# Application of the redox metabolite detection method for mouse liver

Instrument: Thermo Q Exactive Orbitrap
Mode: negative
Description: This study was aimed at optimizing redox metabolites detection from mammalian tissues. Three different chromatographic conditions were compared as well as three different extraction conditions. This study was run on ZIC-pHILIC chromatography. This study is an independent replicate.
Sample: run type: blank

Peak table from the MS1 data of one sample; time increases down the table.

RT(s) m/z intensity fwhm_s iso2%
654 440.861 1.6e4 28 -
654 149.995 1.3e4 11 -
654 381.232 1.3e4 11 -
654 102.064 1.3e4 11 -
654 125.900 1.2e4 18 -
656 86.000 2.0e4 22 -
656 223.077 1.9e4 10 -
656 247.912 1.8e4 7 -
656 97.030 1.6e4 20 -
656 108.022 1.4e4 13 -
656 211.145 1.3e4 13 -
656 298.157 1.2e4 15 -
658 103.999 2.2e4 57 -
658 428.826 1.7e4 11 -
658 297.886 1.5e4 10 -
658 119.035 1.5e4 11 -
658 240.059 1.4e4 9 -
661 125.024 2.1e4 66 -
661 168.013 1.7e4 20 -
661 178.934 1.5e4 11 -
661 166.044 1.4e4 9 -
661 136.974 1.3e4 26 -
661 207.103 1.2e4 18 -
663 248.927 1.3e4 8 -
663 321.211 1.3e4 14 -
663 123.045 1.3e4 11 -
663 191.108 1.3e4 13 -
663 279.907 1.2e4 9 -
665 412.849 1.8e4 18 -
665 361.865 1.5e4 4 -
665 235.134 1.5e4 5 -
665 354.879 1.3e4 11 -
665 270.252 1.2e4 7 -
667 114.020 2.4e4 81 -
667 336.899 2.2e4 19 -
667 247.912 2.1e4 7 -
667 213.143 2.0e4 15 -
667 173.118 1.6e4 20 -
667 420.856 1.2e4 13 -
669 156.952 1.8e4 85 -
669 163.077 1.5e4 35 -
669 123.020 1.5e4 18 -
669 167.108 1.3e4 28 -
669 348.883 1.1e4 12 -
671 167.038 2.1e4 22 -
671 167.071 1.6e4 13 -
671 139.051 1.5e4 9 -
671 297.917 1.2e4 11 -
674 257.925 2.3e4 7 -
674 166.051 1.6e4 57 -
674 414.846 1.6e4 14 -
674 321.895 1.2e4 15 -
674 313.165 1.2e4 6 -
674 166.066 1.2e4 11 -
674 224.916 1.2e4 12 -
676 130.051 1.6e4 37 -
676 262.153 1.5e4 28 -
676 224.948 1.4e4 24 -
676 170.997 1.3e4 13 -
676 214.934 1.3e4 9 -
676 460.847 1.3e4 5 -
676 224.028 1.3e4 39 -
678 83.014 2.0e4 33 -
678 141.056 1.8e4 26 -
678 247.931 1.8e4 6 -
678 120.972 1.7e4 48 -
678 315.058 1.5e4 7 -
678 431.031 1.5e4 22 -
678 192.103 1.2e4 22 -
678 152.971 1.2e4 9 -
678 97.041 1.2e4 13 -
678 178.934 1.1e4 9 -
680 134.961 1.8e4 112 -
680 368.872 1.7e4 13 -
680 113.097 1.5e4 13 -
680 139.040 1.2e4 22 -
682 139.077 2.3e4 33 -
682 157.051 2.2e4 39 -
682 150.938 2.2e4 162 -
682 182.956 2.1e4 20 -
682 116.072 2.1e4 15 -
682 233.924 1.8e4 27 -
685 160.062 2.1e4 13 -
685 259.920 1.8e4 11 -
685 159.103 1.7e4 28 -
685 197.155 1.7e4 37 -
685 238.949 1.6e4 5 -
687 223.077 2.0e4 11 -
687 166.015 1.5e4 18 -
687 201.077 1.5e4 20 -
687 142.051 1.4e4 15 -
687 304.861 1.4e4 15 -
687 341.869 1.3e4 13 -
687 162.093 1.3e4 11 -
687 256.903 1.3e4 10 -
689 143.035 2.3e4 64 -
689 120.045 1.9e4 13 -
691 116.929 2.3e4 24 -
691 145.087 2.0e4 48 -
691 300.894 1.7e4 18 -
691 152.971 1.5e4 9 -
691 173.118 1.5e4 11 -
691 362.866 1.1e4 19 -
693 108.046 1.7e4 24 -
693 166.044 1.7e4 31 -
693 183.139 1.6e4 31 -
693 247.171 1.6e4 13 -
693 74.025 1.5e4 15 -
693 163.004 1.2e4 15 -
693 197.097 1.2e4 11 -
696 181.959 1.6e4 26 -
696 97.030 1.6e4 26 -
696 313.165 1.2e4 20 -
698 125.061 2.0e4 50 -
698 236.125 1.5e4 11 -
698 500.814 1.3e4 9 -
698 132.868 1.2e4 9 -
700 197.958 2.4e4 68 -
700 164.940 2.2e4 90 -
700 153.056 1.4e4 13 -
700 464.991 1.3e4 11 -
700 294.912 1.2e4 20 -
700 139.051 1.2e4 11 -
702 227.129 1.9e4 8 -
702 225.186 1.7e4 18 -
702 233.191 1.5e4 26 -
702 119.050 1.5e4 11 -
702 247.912 1.2e4 8 -
704 221.118 2.4e4 21 -
704 200.986 2.0e4 33 -
704 327.181 1.4e4 22 -
704 137.987 1.2e4 26 -
707 235.905 2.4e4 19 -
707 154.960 2.1e4 55 -
707 103.999 2.0e4 39 -
707 213.150 1.3e4 13 -
707 282.897 1.3e4 10 -
709 236.912 1.9e4 21 -
709 162.957 1.8e4 15 -
709 450.818 1.7e4 8 -
711 330.871 2.1e4 18 -
711 116.035 2.0e4 90 -
711 207.012 1.8e4 46 -
711 236.105 1.7e4 4 -
711 238.128 1.3e4 7 -
711 206.163 1.3e4 11 -
711 431.031 1.3e4 22 -
711 358.881 1.2e4 9 -
713 298.875 2.2e4 6 -
713 123.056 2.1e4 33 -
713 130.095 1.8e4 11 -
713 337.206 1.6e4 20 -
713 98.956 1.6e4 11 -
713 370.864 1.5e4 16 -
713 136.940 1.4e4 11 -
713 191.108 1.3e4 13 -
713 258.893 1.1e4 20 -
715 234.933 2.1e4 33 -
715 464.991 1.8e4 7 -
715 120.046 1.6e4 15 -
715 276.892 1.4e4 7 -
715 242.904 1.4e4 19 -
717 201.113 2.1e4 46 -
717 168.013 1.9e4 20 -
717 364.847 1.4e4 20 -
717 247.931 1.3e4 26 -
717 169.135 1.3e4 11 -
717 96.988 1.3e4 11 -
717 254.926 1.2e4 15 -
720 414.847 1.4e4 9 -
720 166.051 1.3e4 31 -
720 234.922 1.1e4 21 -
722 235.954 2.3e4 46 -
722 116.072 2.1e4 13 -
722 181.087 1.4e4 18 -
722 191.129 1.2e4 11 -
722 298.157 1.2e4 9 -
722 322.872 1.2e4 10 -
724 108.046 1.6e4 31 -
724 123.020 1.5e4 9 -
724 112.999 1.4e4 11 -
724 160.936 1.1e4 9 -
726 94.030 2.1e4 13 -
726 165.997 1.9e4 18 -
726 182.956 1.7e4 31 -
726 130.095 1.6e4 31 -
726 297.918 1.6e4 4 -
726 170.997 1.4e4 13 -
726 285.878 1.3e4 8 -
728 179.056 1.7e4 13 -
728 168.949 1.6e4 24 -
728 211.145 1.2e4 9 -
731 341.869 1.5e4 16 -
731 236.105 1.5e4 5 -
731 236.174 1.4e4 9 -
731 142.051 1.3e4 15 -
733 239.202 2.2e4 15 -
733 133.066 2.2e4 39 -
733 308.883 1.9e4 9 -
733 282.911 1.6e4 8 -
733 80.012 1.4e4 24 -
733 126.092 1.3e4 11 -
733 201.077 1.3e4 9 -
735 137.967 2.4e4 18 -
735 194.953 2.0e4 15 -
735 310.902 1.9e4 7 -
735 253.145 1.7e4 15 -
735 235.134 1.7e4 9 -
735 83.014 1.6e4 20 -
735 259.920 1.5e4 10 -
735 113.036 1.4e4 18 -
735 139.077 1.3e4 22 -
735 142.963 1.2e4 13 -
737 212.075 1.8e4 31 -
737 362.867 1.4e4 9 -
737 322.871 1.3e4 17 -
737 141.019 1.2e4 13 -
737 178.934 1.2e4 9 -
737 119.050 1.2e4 18 -
739 125.097 2.5e4 94 -
739 166.051 1.4e4 13 -
739 297.918 1.4e4 13 -
742 327.181 1.8e4 11 -
742 440.861 1.7e4 20 -
744 240.059 1.5e4 12 -
744 153.031 1.2e4 11 -
744 197.097 1.2e4 11 -
744 166.015 1.2e4 11 -
746 368.871 2.3e4 11 -
746 322.863 2.0e4 22 -
746 214.934 2.0e4 18 -
746 412.849 1.9e4 22 -
746 182.956 1.7e4 11 -
746 300.894 1.6e4 9 -
746 126.020 1.3e4 22 -
746 262.153 1.2e4 7 -
746 127.051 1.2e4 9 -
746 303.233 1.2e4 10 -
748 159.103 2.2e4 33 -
748 308.883 2.1e4 14 -
748 410.825 2.1e4 19 -
748 372.066 1.9e4 6 -
748 192.103 1.8e4 11 -
748 114.020 1.6e4 39 -
748 313.165 1.6e4 5 -
748 151.051 1.4e4 26 -
748 156.952 1.4e4 28 -
748 464.992 1.2e4 20 -
748 238.949 1.1e4 13 -
750 233.924 1.9e4 16 -
750 196.011 1.6e4 28 -
750 221.155 1.3e4 15 -
750 370.869 1.2e4 7 -
753 137.987 1.6e4 15 -
753 331.000 1.5e4 10 -
753 297.244 1.4e4 18 -
755 165.997 1.8e4 53 -
755 247.912 1.7e4 8 -
755 107.934 1.7e4 13 -
755 141.019 1.6e4 13 -
755 197.155 1.4e4 15 -
755 291.895 1.2e4 9 -
757 179.989 2.3e4 68 -
757 166.051 1.5e4 39 -
757 355.188 1.5e4 18 -
757 162.093 1.5e4 11 -
757 174.962 1.4e4 9 -
757 300.894 1.3e4 7 -
757 186.115 1.2e4 11 -
757 119.050 1.2e4 11 -
759 137.967 2.4e4 26 -
759 103.999 2.0e4 22 -
759 150.938 1.9e4 11 -
759 201.113 1.9e4 22 -
759 170.997 1.8e4 28 -
759 292.192 1.5e4 37 -
759 235.134 1.4e4 11 -
759 221.118 1.1e4 13 -
761 235.954 2.1e4 22 -
761 151.077 2.0e4 118 -
761 168.013 2.0e4 13 -
761 132.868 1.9e4 31 -
761 234.921 1.5e4 9 -
761 94.977 1.4e4 18 -
761 392.864 1.3e4 20 -
761 200.987 1.2e4 11 -
761 332.897 1.2e4 6 -
761 206.047 1.1e4 9 -
763 86.025 2.0e4 22 -
763 341.869 1.9e4 7 -
763 206.163 1.5e4 11 -
763 225.150 1.3e4 27 -
763 166.015 1.2e4 9 -
766 170.082 1.5e4 9 -
766 285.877 1.3e4 7 -
766 280.236 1.1e4 26 -
766 138.988 1.1e4 20 -
768 141.056 2.2e4 100 -
768 145.087 1.7e4 22 -
768 196.011 1.7e4 31 -
768 219.940 1.3e4 15 -
768 247.170 1.2e4 24 -
769 294.180 2.3e4 37 -
770 255.901 2.5e4 11 -
770 160.062 1.8e4 59 -
770 224.028 1.6e4 19 -
770 358.881 1.6e4 9 -
770 183.139 1.6e4 11 -
770 116.072 1.6e4 24 -
770 109.030 1.3e4 13 -
770 328.888 1.3e4 31 -
770 248.928 1.2e4 12 -
770 500.816 1.2e4 9 -
770 125.036 1.2e4 9 -
772 163.077 1.6e4 37 -
772 331.000 1.3e4 9 -
772 355.187 1.2e4 9 -
772 166.044 1.2e4 11 -
774 211.134 2.2e4 68 -
774 234.872 2.0e4 13 -
774 156.952 1.9e4 35 -
774 242.873 1.8e4 22 -
774 212.075 1.5e4 26 -
774 322.871 1.3e4 14 -
777 310.902 2.4e4 13 -
777 238.870 2.4e4 22 -
777 112.999 1.9e4 20 -
777 264.899 1.9e4 21 -
777 300.894 1.6e4 11 -
777 83.014 1.5e4 35 -
777 313.079 1.4e4 9 -
777 252.892 1.2e4 10 -
777 126.020 1.2e4 11 -
779 225.186 1.7e4 10 -
779 214.934 1.7e4 18 -
779 308.883 1.6e4 9 -
779 166.015 1.5e4 9 -
779 291.161 1.4e4 26 -
779 361.866 1.3e4 9 -
779 275.935 1.2e4 7 -
779 392.864 1.2e4 19 -
779 130.096 1.2e4 11 -
779 335.052 1.1e4 9 -
781 182.956 1.8e4 55 -
781 282.911 1.7e4 10 -
781 450.818 1.7e4 14 -
781 151.051 1.7e4 24 -
781 181.087 1.4e4 9 -
781 225.150 1.3e4 15 -
781 464.992 1.1e4 22 -
783 86.025 1.5e4 15 -
783 330.922 1.5e4 7 -
783 341.870 1.3e4 7 -
785 150.938 2.1e4 48 -
785 159.103 2.0e4 64 -
785 179.989 1.6e4 28 -
785 192.103 1.6e4 46 -
785 119.050 1.5e4 24 -
785 275.935 1.4e4 7 -
785 236.105 1.2e4 13 -
788 166.044 1.5e4 11 -
788 130.051 1.5e4 13 -
790 223.134 2.3e4 10 -
790 247.912 1.7e4 13 -
790 113.036 1.5e4 22 -
790 240.871 1.3e4 18 -
791 257.925 1.4e4 37 -
792 139.015 1.4e4 22 -
792 183.139 1.3e4 13 -
792 127.015 1.1e4 24 -
794 214.934 1.4e4 11 -
794 238.949 1.3e4 8 -
796 123.056 2.5e4 90 -
796 236.174 2.4e4 5 -
796 247.912 2.2e4 13 -
796 297.244 1.8e4 11 -
796 142.051 1.6e4 15 -
796 170.082 1.5e4 18 -
796 251.165 1.5e4 32 -
796 247.931 1.4e4 22 -
796 412.850 1.4e4 13 -
796 163.077 1.4e4 26 -
796 161.036 1.3e4 13 -
796 328.888 1.2e4 9 -
799 182.010 2.4e4 44 -
799 291.895 2.0e4 9 -
799 232.937 1.3e4 19 -
799 292.192 1.2e4 18 -
799 224.028 1.2e4 9 -
801 187.061 1.9e4 26 -
801 139.077 1.8e4 31 -
801 308.883 1.6e4 24 -
801 298.157 1.1e4 19 -
803 199.134 2.0e4 109 -
803 466.988 1.2e4 20 -
803 153.031 1.2e4 9 -
805 212.075 1.9e4 20 -
805 179.056 1.9e4 26 -
805 236.106 1.8e4 6 -
805 123.045 1.7e4 18 -
